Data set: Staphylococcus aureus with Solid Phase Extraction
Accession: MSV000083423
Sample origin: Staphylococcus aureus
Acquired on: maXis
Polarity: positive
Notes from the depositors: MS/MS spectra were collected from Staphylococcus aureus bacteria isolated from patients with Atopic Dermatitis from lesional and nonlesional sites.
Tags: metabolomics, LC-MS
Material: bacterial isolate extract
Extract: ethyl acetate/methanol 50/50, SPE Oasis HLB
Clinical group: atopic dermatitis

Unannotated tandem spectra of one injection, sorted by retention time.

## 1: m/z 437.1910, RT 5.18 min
153.081 10
267.101 5
292.908 4
303.115 8
379.943 5
379.999 5
435.163 4
437.197 100

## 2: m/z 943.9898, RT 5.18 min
358.864 5
377.131 5
471.190 7
484.741 7
528.031 8
564.905 5
655.990 7
718.067 5
845.974 11
877.888 7
883.192 4
895.250 5
941.595 4
943.984 100

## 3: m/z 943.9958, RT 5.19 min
185.164 14
347.392 16
437.219 5
454.155 4
616.913 10
628.031 10
816.750 5
880.001 5
943.993 100

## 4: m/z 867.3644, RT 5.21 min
282.936 4
438.200 2
452.982 2
453.097 3
453.167 100
453.287 2
453.869 2
454.112 2
454.169 22
455.167 12
456.170 3
456.708 1
471.864 1
538.133 1
583.212 2
789.940 2
804.135 1
847.015 1

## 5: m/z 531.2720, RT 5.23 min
118.086 12
119.085 100
120.066 8
129.021 7
133.064 22
135.073 7
257.121 10
261.112 19
263.126 37
277.105 11
397.204 24
411.180 10
414.207 4
437.172 9
486.192 8

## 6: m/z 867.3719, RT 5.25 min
229.072 4
413.156 4
420.233 4
438.195 4
453.047 4
453.114 12
453.163 100
453.234 2
454.044 4
454.174 38
454.300 2
455.167 13

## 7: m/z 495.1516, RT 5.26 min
437.191 100
438.148 15
438.200 5
439.206 16
442.430 5

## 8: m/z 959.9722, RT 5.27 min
339.304 12
341.167 11
344.942 9
401.228 10
437.181 7
452.196 8
457.002 16
462.022 16
490.266 15
511.010 6
526.998 14
724.970 7
807.023 11
868.586 8
935.585 14
942.930 11
958.009 7
959.968 100

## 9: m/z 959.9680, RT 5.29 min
308.991 7
359.153 11
390.156 22
433.953 14
453.159 8
455.270 11
565.557 4
700.919 13
757.335 8
797.692 6
865.085 13
898.985 7
901.994 7
912.463 10
936.994 8
939.109 7
957.612 5
959.968 100

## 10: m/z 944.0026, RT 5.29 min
344.065 9
365.188 16
466.712 10
509.128 5
607.883 5
615.677 13
668.774 13
765.080 9
807.820 3
825.152 8
852.671 5
943.990 100

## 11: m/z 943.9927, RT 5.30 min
164.933 13
321.253 7
353.960 9
355.325 6
643.016 6
707.905 6
732.870 9
737.184 6
786.040 6
823.033 6
845.448 2
883.569 8
902.007 4
943.987 100

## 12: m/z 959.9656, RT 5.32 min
233.945 12
253.207 17
312.819 16
312.969 38
431.185 18
564.727 25
566.772 15
593.163 14
610.955 9
707.984 5
902.995 17
918.898 14
959.956 100

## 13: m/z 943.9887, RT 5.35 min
323.137 7
337.203 6
451.983 9
454.232 6
483.175 2
486.799 6
496.750 6
500.916 5
782.973 5
786.609 4
878.879 6
883.899 6
904.275 4
941.489 8
943.997 100

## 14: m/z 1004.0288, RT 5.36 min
115.039 14
244.924 15
303.993 8
315.140 7
384.948 7
504.779 7
637.083 5
671.071 6
678.979 6
901.472 8
910.432 7
941.790 4
943.897 16
943.986 100
945.010 23
945.978 6
946.031 17

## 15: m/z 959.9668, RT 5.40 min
205.105 24
273.998 6
380.892 6
413.156 10
637.037 18
734.289 14
827.992 8
828.883 10
898.949 10
950.266 8
950.997 14
957.405 7
958.001 11
959.972 100

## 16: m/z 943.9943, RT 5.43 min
226.862 5
246.915 5
278.151 3
578.637 3
719.006 2
767.095 6
823.043 2
829.112 4
913.648 3
940.418 5
943.996 100

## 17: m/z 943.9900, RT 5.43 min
213.100 12
361.319 8
444.068 4
456.005 5
456.983 10
471.905 9
587.279 12
593.161 3
608.999 7
621.208 8
705.718 10
843.929 10
902.999 7
943.998 100

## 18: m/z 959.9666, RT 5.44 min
249.139 8
274.800 6
276.915 7
363.254 5
374.816 6
418.836 9
462.102 6
473.065 7
547.267 8
745.083 2
784.878 5
820.006 5
820.333 4
872.913 6
903.902 4
957.988 10
959.957 100

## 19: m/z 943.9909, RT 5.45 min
172.998 9
288.858 10
499.324 5
664.860 6
672.923 9
886.130 7
908.783 11
943.993 100

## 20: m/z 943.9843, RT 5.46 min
243.970 16
498.658 10
526.955 10
554.985 10
556.941 11
788.632 6
883.069 6
899.927 10
900.987 9
913.232 6
943.992 100

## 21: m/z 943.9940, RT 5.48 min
362.846 5
442.164 4
537.269 4
617.024 4
783.947 1
803.111 4
905.045 4
943.989 100

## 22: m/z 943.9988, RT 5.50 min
244.877 100
255.017 54
526.207 59
646.030 54
663.341 53
664.725 26
678.073 46
833.347 46
855.002 70
922.924 36

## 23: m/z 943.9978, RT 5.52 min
95.049 16
168.862 10
240.942 7
257.157 10
264.871 10
388.899 3
519.073 6
881.018 3
932.239 3
943.996 100

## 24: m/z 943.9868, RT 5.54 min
229.065 10
325.153 7
362.318 11
402.835 4
451.956 9
489.216 5
566.962 5
658.791 5
662.433 5
777.332 4
798.265 19
840.306 4
885.034 5
906.029 10
922.982 5
940.986 6
943.993 100

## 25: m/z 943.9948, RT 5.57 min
142.949 15
252.898 18
431.058 5
464.091 21
495.100 21
766.639 18
790.926 17
817.280 13
943.984 100

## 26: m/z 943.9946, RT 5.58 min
172.982 10
404.783 11
432.869 10
439.170 5
476.060 7
490.719 9
604.627 6
862.031 4
881.875 13
896.047 4
906.257 5
908.122 8
940.899 20
941.893 5
944.002 100

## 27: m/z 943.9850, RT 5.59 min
224.023 14
456.016 7
524.796 10
869.008 10
904.692 8
937.885 6
943.985 100

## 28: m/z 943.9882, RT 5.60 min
220.937 7
288.845 4
371.160 8
430.893 5
515.244 5
519.015 7
638.899 4
877.325 4
897.013 6
943.991 100

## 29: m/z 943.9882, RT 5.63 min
300.883 17
373.168 10
428.996 9
637.900 5
842.603 25
903.022 14
925.105 18
943.993 100

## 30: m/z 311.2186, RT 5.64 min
111.120 16
154.018 16
241.104 15
242.059 14
255.135 16
268.266 14
276.207 13
311.215 100

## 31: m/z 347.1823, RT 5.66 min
151.039 7
261.129 4
287.174 7
291.126 11
302.898 9
324.035 7
345.243 5
347.183 100

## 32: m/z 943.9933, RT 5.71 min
331.173 10
459.017 4
678.939 4
679.066 9
754.017 6
758.913 4
797.076 8
903.677 3
904.125 7
943.999 100

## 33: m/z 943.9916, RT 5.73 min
326.233 8
379.020 8
540.697 5
556.732 10
754.206 16
943.998 100

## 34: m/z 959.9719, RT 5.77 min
87.994 23
180.056 100
193.127 64
350.896 41
373.165 36
466.818 48
713.232 18
753.125 56
825.986 36
905.097 38
909.960 33

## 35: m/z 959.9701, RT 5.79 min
207.145 11
317.765 7
341.923 3
539.079 10
633.922 6
670.346 11
699.954 7
728.951 4
841.322 5
878.945 9
891.970 8
892.799 11
894.960 7
912.920 4
957.968 8
959.971 100

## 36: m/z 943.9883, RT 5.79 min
235.075 10
346.914 9
414.865 8
437.185 8
568.768 8
686.711 12
709.033 6
856.004 5
893.209 4
901.084 6
903.028 6
930.510 6
943.996 100

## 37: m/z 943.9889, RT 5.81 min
261.007 13
271.972 7
308.124 6
371.159 8
400.885 6
436.862 8
492.689 7
502.058 5
543.263 5
574.088 6
678.986 5
792.156 6
817.038 6
824.138 6
897.308 9
928.430 4
942.456 7
944.002 100

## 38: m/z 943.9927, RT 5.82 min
409.155 7
668.761 8
693.662 8
789.973 8
859.750 7
880.339 6
916.949 7
943.989 100

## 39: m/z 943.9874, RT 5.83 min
216.865 100
522.942 88
628.747 54
816.405 32
880.027 76

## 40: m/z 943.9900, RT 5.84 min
193.032 13
244.954 11
500.921 7
506.999 12
589.339 13
644.619 3
943.994 100

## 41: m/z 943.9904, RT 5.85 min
96.926 14
253.096 12
299.259 14
475.010 10
566.707 7
705.823 5
723.833 18
812.700 6
906.118 4
921.042 6
925.278 4
940.097 9
943.992 100

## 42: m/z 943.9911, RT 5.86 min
299.186 8
392.208 5
427.205 7
456.267 6
466.883 7
480.763 6
485.794 6
537.086 5
615.562 4
658.001 10
877.342 3
878.033 3
910.095 6
924.986 8
940.193 5
944.002 100

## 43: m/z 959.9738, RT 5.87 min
294.939 13
427.033 12
430.177 4
599.045 9
614.803 4
919.069 15
957.326 5
957.389 11
957.981 21
959.968 100

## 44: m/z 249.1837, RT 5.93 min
193.122 34
249.185 100

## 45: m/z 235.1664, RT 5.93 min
179.107 25
235.164 100

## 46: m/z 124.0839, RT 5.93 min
83.060 100

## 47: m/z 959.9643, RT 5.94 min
281.181 8
452.990 17
502.791 18
579.973 9
683.276 16
688.390 14
709.031 5
711.970 10
745.510 11
802.786 29
837.945 8
958.004 15
959.965 100

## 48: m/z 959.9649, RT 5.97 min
137.001 15
223.094 12
314.904 13
316.950 8
410.199 17
675.834 5
677.620 4
710.840 7
751.922 8
892.871 6
903.014 7
918.611 10
941.040 17
958.006 10
959.965 100

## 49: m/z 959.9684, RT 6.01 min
187.023 21
206.921 21
471.785 19
735.036 11
795.799 9
862.646 10
863.072 6
917.079 5
957.009 7
957.515 6
959.978 100

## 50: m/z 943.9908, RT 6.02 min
164.925 7
358.208 5
376.817 2
410.263 3
421.203 5
425.993 8
484.999 4
534.249 6
574.948 6
618.705 10
829.048 5
853.374 6
902.048 5
923.949 2
943.988 100

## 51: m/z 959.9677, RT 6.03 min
258.890 9
574.662 8
612.681 5
752.628 4
847.174 9
898.902 17
934.964 14
957.968 11
958.020 13
959.965 100

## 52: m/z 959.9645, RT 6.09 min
166.043 15
241.949 14
424.183 10
588.753 8
670.706 14
759.986 12
808.014 6
845.092 8
849.939 10
872.822 14
901.880 10
918.090 7
957.956 6
959.965 100

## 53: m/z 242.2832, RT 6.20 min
212.113 12
242.281 100

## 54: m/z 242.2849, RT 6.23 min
242.279 100

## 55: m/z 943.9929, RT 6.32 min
248.975 59
272.922 38
273.135 19
381.133 86
423.185 52
527.209 64
541.842 100
563.251 54
604.655 44
691.035 94
769.591 17
889.055 52
891.070 70
894.716 46

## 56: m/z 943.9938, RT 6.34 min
263.029 8
276.842 10
412.836 9
662.821 8
732.721 9
901.927 8
939.343 4
943.996 100

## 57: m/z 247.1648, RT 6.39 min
124.036 13
124.086 100
172.993 12
177.125 13

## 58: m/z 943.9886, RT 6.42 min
148.813 6
371.046 9
422.773 7
644.023 3
660.017 8
693.022 9
879.322 6
887.522 5
918.114 9
927.023 4
943.993 100

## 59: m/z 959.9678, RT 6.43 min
288.881 11
328.085 23
350.934 20
488.752 15
550.673 6
642.467 8
777.717 17
828.009 18
855.864 4
883.001 10
919.071 10
958.062 12
959.966 100

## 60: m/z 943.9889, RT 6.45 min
303.124 53
381.270 89
435.248 53
438.130 70
443.004 89
456.655 91
507.085 60
575.328 49
610.850 81
634.773 56
660.763 42
672.696 60
689.166 100
750.845 47
762.940 39
834.960 49
897.879 100
